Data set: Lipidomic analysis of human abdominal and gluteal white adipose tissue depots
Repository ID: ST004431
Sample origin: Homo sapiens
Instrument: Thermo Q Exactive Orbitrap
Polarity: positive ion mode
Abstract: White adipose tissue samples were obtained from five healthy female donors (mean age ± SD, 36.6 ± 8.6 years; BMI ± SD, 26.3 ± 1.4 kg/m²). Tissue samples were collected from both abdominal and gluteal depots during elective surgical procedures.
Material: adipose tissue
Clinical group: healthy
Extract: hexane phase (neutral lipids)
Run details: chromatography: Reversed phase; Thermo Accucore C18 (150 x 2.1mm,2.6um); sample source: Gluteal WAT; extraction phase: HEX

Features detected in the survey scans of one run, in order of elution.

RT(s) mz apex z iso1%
1055 599.5045 2.6e5 - -
1055 834.6637 1.9e5 - -
1058 909.7513 1.0e6 - -
1058 779.6191 4.3e5 - -
1058 879.6225 3.4e5 - -
1060 376.3063 1.8e5 - -
1063 842.6407 1.3e6 - -
1063 842.6577 1.2e6 - -
1063 842.6159 5.4e5 - -
1063 833.6614 3.8e5 - -
1063 930.7591 3.8e5 - -
1063 906.6432 3.5e5 - -
1063 932.6549 3.1e5 - -
1063 641.4668 2.8e5 - -
1063 489.3984 2.4e5 - -
1066 913.7680 1.1e6 - -
1066 939.6859 9.7e5 1 54
1066 551.5037 3.8e5 - -
1066 931.7603 3.7e5 - -
1066 273.1678 3.2e5 - -
1066 420.8862 2.5e5 - -
1066 597.4423 2.3e5 - -
1066 396.3673 1.8e5 - -
1068 887.6506 1.0e6 - -
1068 774.7341 3.2e5 - -
1068 403.2336 2.5e5 - -
1068 710.5963 2.2e5 - -
1068 750.6250 2.2e5 - -
1071 913.6694 1.2e6 1 47
1071 861.6408 9.9e5 1 47
1071 758.2244 2.7e5 - -
1071 507.4418 2.7e5 - -
1071 877.6523 2.5e5 - -
1073 446.2758 1.2e6 1 30
1073 778.7672 3.3e5 - -
1073 340.3579 2.8e5 - -
1073 901.8081 2.4e5 - -
1073 479.4103 2.2e5 - -
1073 314.1473 2.0e5 - -
1076 603.5355 1.1e6 1 42
